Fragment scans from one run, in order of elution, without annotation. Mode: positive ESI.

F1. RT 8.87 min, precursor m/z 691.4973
691.4969 <999>
184.0726 <143>
104.1078 <9>

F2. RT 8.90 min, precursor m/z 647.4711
647.4708 <999>
184.0733 <156>
337.0994 <14>
185.0790 <10>
133.0818 <7>

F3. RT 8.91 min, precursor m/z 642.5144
184.0739 <999>
625.4882 <161>
133.0844 <158>
177.1110 <127>
99.1183 <100>
642.5168 <88>
299.2963 <86>
387.2387 <85>
89.0571 <80>
134.0911 <77>

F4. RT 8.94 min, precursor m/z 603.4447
603.4447 <999>
184.0728 <155>
343.7370 <26>

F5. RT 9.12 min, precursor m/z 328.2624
184.0730 <999>
262.2524 <499>
124.9998 <203>
263.2559 <75>
86.0969 <71>
326.3799 <39>
186.0780 <30>

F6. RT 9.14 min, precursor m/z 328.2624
184.0722 <999>
262.2522 <607>
124.9986 <221>
326.3789 <135>
263.2534 <109>
228.2301 <99>
86.0990 <78>
310.3107 <78>
185.0778 <63>
82.0661 <51>
104.1047 <46>
185.0449 <45>

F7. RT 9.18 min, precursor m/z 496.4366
494.5639 <999>
496.4350 <879>
85.0295 <235>
144.1005 <66>
437.3596 <65>

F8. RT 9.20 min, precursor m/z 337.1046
184.0739 <999>
262.2523 <330>
124.9997 <188>
337.1042 <98>
263.2563 <70>
185.0769 <52>
86.0977 <49>
82.0667 <38>

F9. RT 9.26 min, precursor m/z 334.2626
184.0729 <999>
124.9976 <155>
274.2533 <106>
262.2419 <57>
275.2502 <57>
149.0565 <49>

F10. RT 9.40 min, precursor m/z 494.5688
494.5664 <999>
492.5512 <72>
184.0662 <46>
242.2858 <38>

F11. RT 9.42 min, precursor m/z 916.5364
643.4730 <999>
644.4753 <491>
359.2588 <220>
645.4805 <102>
220.0367 <100>
176.0922 <83>
862.5000 <81>
158.0797 <77>
360.2621 <65>
652.5403 <61>
201.1632 <48>
863.5021 <48>
916.5310 <44>
208.0362 <42>
653.5421 <41>
184.0739 <38>
238.0456 <35>
131.0851 <34>
880.5147 <31>
140.0700 <30>

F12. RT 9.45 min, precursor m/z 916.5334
643.4720 <999>
644.4761 <480>
359.2578 <232>
645.4796 <133>
220.0359 <122>
176.0915 <113>
652.5359 <97>
862.5026 <91>
158.0824 <76>
184.0735 <63>
653.5453 <58>
863.5027 <56>
274.0688 <51>
360.2632 <50>
201.1610 <43>
916.5323 <43>
117.0697 <33>
119.0875 <32>

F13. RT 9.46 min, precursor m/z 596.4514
596.4500 <999>
184.0721 <87>
594.4393 <55>

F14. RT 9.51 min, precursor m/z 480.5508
480.5517 <999>
85.0290 <55>

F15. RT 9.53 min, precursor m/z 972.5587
669.4882 <999>
670.4916 <511>
188.0914 <170>
671.4958 <128>
385.2728 <127>
972.5594 <68>
206.1007 <50>
888.5126 <49>
386.2775 <46>
220.0353 <42>
954.5506 <38>
889.5167 <32>
286.0666 <31>
936.5395 <31>

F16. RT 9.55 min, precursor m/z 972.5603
669.4884 <999>
670.4917 <514>
385.2733 <153>
671.4968 <131>
188.0922 <117>
888.5150 <61>
220.0363 <60>
206.1025 <54>
972.5573 <51>
889.5169 <43>
386.2785 <42>
304.0788 <35>
936.5374 <34>
152.0716 <34>
201.1634 <33>
286.0679 <33>

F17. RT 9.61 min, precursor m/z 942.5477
669.4876 <999>
670.4915 <529>
385.2736 <156>
671.4951 <118>
220.0361 <84>
176.0913 <80>
888.5184 <71>
158.0812 <65>
208.0367 <61>
876.5182 <51>
942.5513 <48>
889.5226 <45>
386.2766 <39>
201.1629 <32>
906.5278 <31>

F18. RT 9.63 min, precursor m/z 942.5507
669.4881 <999>
670.4919 <512>
385.2743 <171>
671.4950 <116>
220.0371 <99>
176.0916 <96>
158.0810 <94>
888.5201 <90>
942.5504 <61>
889.5222 <53>
386.2774 <45>
274.0688 <45>
140.0702 <35>
201.1641 <33>
131.0855 <31>

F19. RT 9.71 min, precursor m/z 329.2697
184.0730 <999>
264.2671 <619>
327.3456 <234>
125.0009 <168>
265.2708 <146>
86.0969 <100>
185.0739 <80>
326.3420 <61>
82.0660 <52>
149.0585 <42>

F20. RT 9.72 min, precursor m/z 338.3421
184.0730 <999>
264.2688 <657>
265.2721 <137>
124.9996 <127>
338.3421 <77>
86.0973 <61>
135.1166 <41>
121.0989 <40>
149.1322 <36>
228.2315 <34>
95.0864 <34>
185.0763 <32>
83.0865 <32>

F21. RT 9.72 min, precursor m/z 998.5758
695.5038 <999>
696.5076 <534>
188.0910 <175>
697.5118 <120>
206.1021 <74>
980.5649 <49>
998.5770 <46>
220.0367 <42>
286.0705 <32>
304.0797 <31>

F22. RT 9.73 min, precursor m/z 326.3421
184.0732 <999>
264.2690 <847>
326.3423 <530>
124.9992 <250>
265.2718 <92>
228.2319 <65>
185.0717 <64>
88.0770 <59>
98.9868 <41>
86.0959 <36>

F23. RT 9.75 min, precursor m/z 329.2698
184.0732 <999>
264.2683 <722>
125.0001 <198>
265.2708 <144>
185.0739 <58>
86.0978 <56>
82.0644 <48>
228.2324 <46>

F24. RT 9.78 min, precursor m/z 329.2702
184.0728 <999>
264.2683 <583>
124.9997 <213>
265.2703 <124>
86.0970 <81>
185.0750 <55>

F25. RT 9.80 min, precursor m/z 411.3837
109.1010 <999>
110.1046 <114>
184.0701 <103>
125.0007 <32>

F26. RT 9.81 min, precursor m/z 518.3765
361.1928 <999>
417.2564 <462>
305.1300 <265>
362.1987 <259>
418.2595 <161>
473.3136 <154>
184.0736 <98>
474.3214 <42>
249.0668 <35>
419.2637 <32>

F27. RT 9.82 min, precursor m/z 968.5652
695.5037 <999>
696.5069 <531>
697.5103 <133>
176.0916 <99>
220.0366 <92>
914.5341 <85>
158.0813 <78>
968.5645 <56>
915.5370 <52>
385.2738 <46>
274.0683 <38>
140.0704 <32>

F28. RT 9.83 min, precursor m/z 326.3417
326.3422 <999>
184.0731 <283>
284.2943 <271>
264.2690 <135>
285.2986 <76>
125.0008 <44>
324.3272 <41>
265.2711 <39>
74.0607 <38>
266.2814 <20>
82.0668 <13>

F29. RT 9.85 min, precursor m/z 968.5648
695.5040 <999>
696.5064 <518>
697.5098 <130>
176.0913 <98>
220.0362 <87>
158.0808 <79>
914.5336 <69>
385.2742 <48>
968.5680 <46>
915.5353 <45>
274.0680 <35>

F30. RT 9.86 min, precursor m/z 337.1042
184.0726 <999>
264.2682 <668>
124.9989 <234>
265.2728 <140>
86.0975 <70>
185.0769 <63>
236.2383 <32>

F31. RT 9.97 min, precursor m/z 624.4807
622.0289 <999>
540.0065 <103>
624.4789 <80>
477.9878 <40>
558.0151 <32>

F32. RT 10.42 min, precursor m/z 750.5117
184.0730 <999>
609.4883 <647>
610.4920 <301>
611.4963 <60>
385.2744 <54>
185.0763 <53>
386.2752 <47>
299.2583 <31>
225.2214 <30>

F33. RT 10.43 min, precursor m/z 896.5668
623.5036 <999>
184.0730 <899>
624.5072 <463>
894.5999 <110>
625.5119 <100>
220.0374 <88>
842.5355 <70>
176.0914 <66>
185.0763 <59>
158.0811 <55>
896.5694 <44>
843.5392 <31>
274.0679 <31>

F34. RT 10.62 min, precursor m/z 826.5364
184.0736 <999>
826.5359 <753>
643.4701 <701>
767.4618 <597>
146.9814 <370>
644.4736 <321>
768.4635 <297>
621.4899 <146>
645.4772 <85>
622.4932 <71>
769.4695 <65>
185.0766 <61>
86.0967 <43>
597.4875 <37>

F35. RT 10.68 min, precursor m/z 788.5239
184.0730 <999>
788.5207 <211>
605.4543 <164>
729.4481 <116>
645.4858 <116>
146.9815 <105>
164.0087 <90>
786.5024 <89>
730.4513 <66>
646.4898 <56>
606.4565 <55>
743.4630 <55>
649.5154 <50>
185.0775 <45>
623.5013 <42>
744.4633 <32>
583.4703 <31>

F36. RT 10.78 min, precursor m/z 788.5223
184.0726 <999>
649.5193 <298>
605.4539 <282>
788.5228 <248>
729.4442 <211>
146.9817 <144>
606.4574 <125>
650.5217 <118>
645.4890 <117>
786.5046 <103>
730.4481 <94>
164.0076 <81>
743.4622 <81>
646.4905 <69>
185.0770 <58>
583.4739 <52>
363.2899 <40>
623.4980 <40>
120.9663 <39>
744.4652 <33>
647.5007 <32>

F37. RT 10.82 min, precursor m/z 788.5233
184.0733 <999>
649.5190 <567>
788.5206 <289>
605.4541 <281>
729.4471 <214>
146.9821 <207>
650.5247 <207>
645.4871 <138>
606.4583 <121>
786.5068 <121>
164.0079 <94>
730.4478 <91>
743.4601 <83>
365.3043 <63>
646.4908 <57>
651.5316 <55>
744.4644 <53>
623.5081 <52>
363.2881 <50>
583.4667 <47>
647.4957 <44>
120.9652 <39>
185.0751 <38>
86.0963 <32>

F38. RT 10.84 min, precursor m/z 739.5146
597.4885 <999>
184.0727 <799>
598.4919 <431>
313.2717 <298>
737.5170 <176>
599.4988 <165>
386.2780 <102>
185.0761 <67>
739.5250 <66>
239.2376 <62>
387.2782 <55>
385.2726 <52>
201.1640 <51>
595.4982 <50>
314.2804 <49>
328.2598 <44>
600.5008 <43>
121.1010 <37>
91.0548 <36>
367.2882 <35>
311.2572 <31>
131.0840 <30>

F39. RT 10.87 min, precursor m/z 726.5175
585.4853 <999>
724.5717 <933>
184.0734 <876>
586.4911 <494>
119.0842 <307>
299.2601 <238>
587.4948 <188>
337.2744 <107>
361.2699 <102>
330.2790 <101>
359.2642 <90>
185.0753 <88>
362.2776 <81>
558.4845 <77>
203.1748 <75>
125.0011 <71>
300.2585 <70>
121.1042 <67>
360.2611 <66>
133.1032 <66>
313.2723 <66>
95.0841 <59>
681.4764 <58>
91.0549 <57>
724.4814 <50>

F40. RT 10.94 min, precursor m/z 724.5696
724.5719 <999>
585.4865 <323>
359.2573 <271>
184.0718 <254>
361.2750 <188>
586.4911 <121>
299.2535 <90>
364.2638 <79>
360.2620 <60>
95.0849 <58>
203.1829 <55>
362.2785 <49>
581.4965 <47>
81.0716 <40>
387.2893 <34>
121.0987 <34>

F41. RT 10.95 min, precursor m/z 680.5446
680.5437 <999>
184.0736 <82>
678.4944 <14>
677.4913 <12>
677.3881 <11>
185.0779 <7>
536.4736 <6>
678.4164 <5>
677.5704 <5>

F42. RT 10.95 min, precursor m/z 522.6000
522.5981 <999>
520.5807 <68>
270.3199 <30>
381.3297 <29>
115.9636 <24>

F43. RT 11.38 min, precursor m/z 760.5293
623.5038 <999>
184.0732 <378>
624.5083 <297>
701.4552 <110>
760.5220 <61>
702.4594 <58>
313.2742 <56>
239.2367 <55>
385.2770 <51>
185.0769 <38>
354.2824 <37>
146.9800 <32>

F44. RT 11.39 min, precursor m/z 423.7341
200.2024 <999>
256.2643 <657>
189.0046 <483>
228.2359 <469>
201.2058 <385>

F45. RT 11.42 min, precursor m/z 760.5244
623.5032 <999>
184.0724 <395>
624.5067 <288>
701.4527 <142>
760.5294 <113>
702.4529 <59>
577.4625 <55>
385.2752 <52>
313.2730 <49>
146.9804 <47>
185.0755 <38>
186.0789 <34>
239.2368 <34>
131.0859 <33>
282.2803 <31>
354.2786 <30>

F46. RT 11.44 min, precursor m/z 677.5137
677.5122 <999>
184.0734 <118>
185.0751 <11>
675.5054 <8>
125.0005 <5>

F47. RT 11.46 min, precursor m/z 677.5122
677.5117 <999>
184.0726 <61>

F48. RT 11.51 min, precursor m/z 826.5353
184.0734 <999>
643.4698 <395>
826.5359 <355>
767.4646 <276>
146.9820 <184>
644.4757 <164>
768.4669 <148>
621.4894 <72>
86.0969 <45>
645.4738 <42>
185.0776 <39>
769.4648 <38>
622.4885 <30>

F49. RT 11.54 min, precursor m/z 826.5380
184.0732 <999>
643.4713 <385>
826.5364 <367>
767.4624 <293>
146.9810 <211>
644.4728 <185>
768.4664 <152>
621.4869 <62>
769.4736 <47>
645.4778 <42>
622.4944 <38>
185.0743 <35>
86.0971 <33>

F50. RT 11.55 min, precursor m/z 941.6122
941.6091 <999>
309.2796 <380>
296.0502 <190>
184.0699 <103>
310.2879 <94>
776.5109 <71>
939.1263 <61>

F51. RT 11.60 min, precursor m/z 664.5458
664.5497 <999>
184.0744 <167>
662.4630 <34>

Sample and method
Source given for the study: food metagenome
Instrument: maXis
Preparation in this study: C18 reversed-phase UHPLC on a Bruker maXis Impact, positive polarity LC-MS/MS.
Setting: food
Material: fish
Method: maXis Impact C18 RP-UHPLC positive mode
Dataset: GFOP CMI workshop test data
Tags: CMI workshop
Repository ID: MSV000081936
